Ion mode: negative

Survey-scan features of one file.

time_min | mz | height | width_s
15.12 | 113.929 | 2.2e1 | 5
15.12 | 217.856 | 1.4e1 | 5
15.12 | 123.899 | 1.1e1 | 5
15.14 | 112.982 | 2.7e1 | 5
15.14 | 288.789 | 7.1e0 | 4
15.15 | 374.712 | 1.4e1 | 6
15.15 | 316.770 | 1.1e1 | 4
15.15 | 128.932 | 7.1e0 | 4
15.15 | 172.827 | 1.1e1 | 7
15.16 | 118.925 | 3.2e1 | 5
15.17 | 406.277 | 2.1e1 | 5
15.17 | 123.905 | 1.5e1 | 3
15.17 | 299.781 | 1.3e1 | 5
15.19 | 485.285 | 3.2e1 | 4
15.20 | 114.933 | 3.1e1 | 5
15.20 | 234.811 | 1.8e1 | 5
15.20 | 169.878 | 1.4e1 | 9
15.21 | 118.927 | 2.6e1 | 14
15.21 | 241.790 | 8.4e0 | 5
15.22 | 101.930 | 3.5e1 | 18
15.22 | 218.831 | 1.6e1 | 4
15.22 | 299.776 | 1.2e1 | 5
15.23 | 174.864 | 3.5e1 | 14
15.23 | 326.181 | 1.5e1 | 7
15.23 | 743.461 | 1.4e1 | 5
15.23 | 486.285 | 8.6e0 | 7
15.23 | 370.774 | 5.7e0 | 4
15.25 | 741.472 | 1.9e1 | 4
15.25 | 198.861 | 1.6e1 | 4
15.25 | 390.699 | 1.3e1 | 3
15.26 | 406.262 | 2.5e1 | 3
15.26 | 713.165 | 1.8e1 | 7
15.26 | 176.861 | 1.5e1 | 4
15.26 | 421.222 | 2.3e1 | 9
15.26 | 118.899 | 1.6e1 | 7
15.27 | 274.787 | 2.8e1 | 13
15.27 | 214.863 | 9.1e0 | 5
15.28 | 743.479 | 1.8e1 | 2
15.28 | 183.859 | 1.4e1 | 10
15.28 | 714.167 | 1.4e1 | 5
15.30 | 272.788 | 1.7e1 | 5
15.30 | 681.443 | 1.6e1 | 6
15.30 | 213.862 | 1.5e1 | 3
15.30 | 132.868 | 8.8e0 | 14
15.31 | 684.486 | 1.1e1 | 3
15.31 | 407.258 | 1.1e1 | 6
15.32 | 925.224 | 1.7e1 | 7
15.33 | 201.853 | 3.0e1 | 12
15.34 | 102.933 | 2.2e1 | 3
15.34 | 283.786 | 1.7e1 | 9
15.35 | 637.136 | 1.9e1 | 8
15.35 | 714.195 | 1.2e1 | 6
15.35 | 711.509 | 9.1e0 | 5
15.35 | 921.405 | 7.1e0 | 4
15.36 | 708.474 | 2.2e1 | 6
15.36 | 214.866 | 1.2e1 | 3
15.37 | 198.858 | 9.1e0 | 5
15.37 | 667.509 | 1.1e1 | 4
15.38 | 276.786 | 2.2e1 | 4
15.39 | 176.856 | 1.4e1 | 4
15.39 | 718.567 | 8.1e0 | 4
15.40 | 698.501 | 7.1e0 | 4
15.41 | 374.712 | 1.7e1 | 6
15.42 | 683.467 | 2.1e1 | 4
15.42 | 217.857 | 1.8e1 | 5
15.42 | 184.860 | 1.6e1 | 3
15.42 | 170.830 | 9.1e0 | 6
15.42 | 208.825 | 2.1e1 | 4
15.42 | 306.751 | 1.5e1 | 4
15.43 | 376.720 | 1.6e1 | 6
15.43 | 451.314 | 9.7e0 | 6
15.44 | 274.787 | 2.7e1 | 6
15.44 | 102.932 | 1.7e1 | 8
15.44 | 135.898 | 1.4e1 | 4
15.44 | 292.760 | 1.0e1 | 3
15.45 | 101.932 | 3.2e1 | 5
15.45 | 210.826 | 1.8e1 | 9
15.45 | 709.467 | 1.6e1 | 3
15.46 | 112.985 | 3.6e1 | 24
15.46 | 713.173 | 2.7e1 | 9
15.47 | 714.167 | 1.3e1 | 3
15.48 | 208.822 | 2.1e1 | 7
15.48 | 234.820 | 2.0e1 | 4
15.48 | 123.902 | 1.0e1 | 8
15.49 | 308.747 | 2.5e1 | 5
15.50 | 492.095 | 1.0e1 | 5
15.50 | 486.276 | 8.1e0 | 6
15.50 | 368.970 | 7.1e0 | 4
15.53 | 308.752 | 2.6e1 | 5
15.53 | 681.429 | 1.5e1 | 4
15.53 | 637.142 | 1.0e1 | 3
15.53 | 135.897 | 1.2e1 | 9
15.53 | 727.500 | 1.1e1 | 7
15.53 | 789.161 | 8.1e0 | 5
15.53 | 132.866 | 6.9e0 | 6
15.53 | 425.282 | 5.1e0 | 4
15.54 | 708.456 | 3.3e1 | 6
15.54 | 222.838 | 1.2e1 | 4
15.55 | 118.926 | 2.5e1 | 9
15.56 | 1002.199 | 9.1e0 | 4
15.57 | 325.189 | 3.4e1 | 5
15.57 | 114.935 | 3.0e1 | 5
15.57 | 627.438 | 2.3e1 | 7
15.57 | 789.203 | 7.1e0 | 5
15.58 | 126.930 | 9.1e0 | 6
15.58 | 375.708 | 9.1e0 | 6
15.58 | 599.382 | 1.8e1 | 3
15.58 | 169.871 | 1.2e1 | 5
15.59 | 451.320 | 1.7e1 | 5
15.59 | 494.086 | 1.1e1 | 6
15.60 | 290.786 | 1.7e1 | 5
15.61 | 114.933 | 3.3e1 | 21
15.61 | 308.748 | 2.2e1 | 8
15.61 | 272.796 | 1.9e1 | 5
15.61 | 123.904 | 1.1e1 | 7
15.62 | 184.864 | 2.1e1 | 5
15.62 | 372.715 | 9.1e0 | 6
15.63 | 925.209 | 2.0e1 | 6
15.63 | 407.262 | 1.3e1 | 4
15.63 | 726.500 | 1.0e1 | 7
15.64 | 118.927 | 2.4e1 | 3
15.64 | 217.857 | 1.1e1 | 4
15.64 | 382.286 | 1.1e1 | 3
15.67 | 113.926 | 3.5e1 | 12
15.67 | 210.823 | 2.0e1 | 8
15.68 | 372.707 | 8.1e0 | 4
15.69 | 274.788 | 3.0e1 | 7
15.69 | 141.924 | 1.4e1 | 8
15.69 | 174.863 | 2.5e1 | 5
15.69 | 425.100 | 9.0e0 | 5
15.69 | 223.832 | 7.1e0 | 5
15.70 | 222.833 | 9.5e0 | 4
15.72 | 218.826 | 2.0e1 | 3
15.73 | 183.856 | 1.3e1 | 4
15.73 | 160.917 | 8.2e0 | 6
15.74 | 714.171 | 1.5e1 | 5
15.74 | 198.858 | 1.4e1 | 6
15.74 | 197.857 | 1.3e1 | 3
15.75 | 208.823 | 1.8e1 | 4
15.75 | 169.881 | 9.1e0 | 6
15.75 | 102.938 | 2.0e1 | 7
15.75 | 283.775 | 1.0e1 | 4
15.77 | 210.823 | 1.7e1 | 15
15.77 | 339.196 | 1.3e1 | 5
15.77 | 476.182 | 1.0e1 | 4
15.79 | 465.332 | 1.5e1 | 4
15.79 | 492.113 | 1.3e1 | 5
15.79 | 637.132 | 1.3e1 | 5
15.80 | 174.864 | 1.6e1 | 6
15.82 | 283.781 | 1.2e1 | 8
15.83 | 403.164 | 1.9e1 | 4
15.84 | 236.817 | 1.6e1 | 5
15.84 | 641.369 | 1.3e1 | 4
15.85 | 184.863 | 3.4e1 | 10
15.85 | 234.817 | 2.8e1 | 4
15.86 | 925.234 | 2.7e1 | 6
15.86 | 169.870 | 8.8e0 | 10
15.86 | 160.840 | 1.3e1 | 6
15.87 | 409.268 | 1.9e1 | 3
15.87 | 102.943 | 1.6e1 | 5
15.88 | 425.095 | 9.1e0 | 5
15.89 | 691.514 | 1.3e1 | 4
15.91 | 201.853 | 3.0e1 | 7
15.91 | 695.534 | 1.2e1 | 4
15.91 | 713.175 | 3.6e1 | 12
15.91 | 264.160 | 1.0e1 | 3
15.92 | 325.184 | 3.4e1 | 15
15.93 | 274.783 | 2.2e1 | 4
15.93 | 701.501 | 1.8e1 | 4
15.96 | 272.790 | 1.4e1 | 6
15.96 | 437.319 | 9.9e0 | 8
15.97 | 118.928 | 2.1e1 | 16
15.97 | 234.816 | 3.0e1 | 6
15.98 | 144.921 | 3.5e1 | 15
15.98 | 218.829 | 3.4e1 | 9
15.98 | 114.938 | 2.2e1 | 4
15.98 | 197.857 | 1.9e1 | 6
15.98 | 198.866 | 1.7e1 | 5
15.98 | 709.472 | 1.3e1 | 5
15.99 | 407.271 | 1.4e1 | 7
15.99 | 162.838 | 1.3e1 | 4
15.99 | 692.517 | 1.2e1 | 9
15.99 | 416.700 | 8.2e0 | 4
16.00 | 160.844 | 1.7e1 | 9
16.00 | 202.860 | 1.6e1 | 6
16.00 | 141.924 | 9.1e0 | 8
16.02 | 374.708 | 8.4e0 | 4
16.02 | 118.902 | 1.7e1 | 10
16.03 | 714.175 | 2.5e1 | 4
16.03 | 135.896 | 2.1e1 | 4
16.03 | 465.323 | 1.8e1 | 2
16.04 | 355.156 | 1.6e1 | 3
16.04 | 167.860 | 6.1e0 | 4
16.05 | 114.934 | 2.4e1 | 7
16.05 | 182.989 | 1.3e1 | 5
16.07 | 713.185 | 2.6e1 | 7
16.07 | 162.837 | 2.0e1 | 13
16.08 | 926.241 | 1.9e1 | 6
16.08 | 310.744 | 1.1e1 | 7
16.08 | 236.822 | 1.8e1 | 5
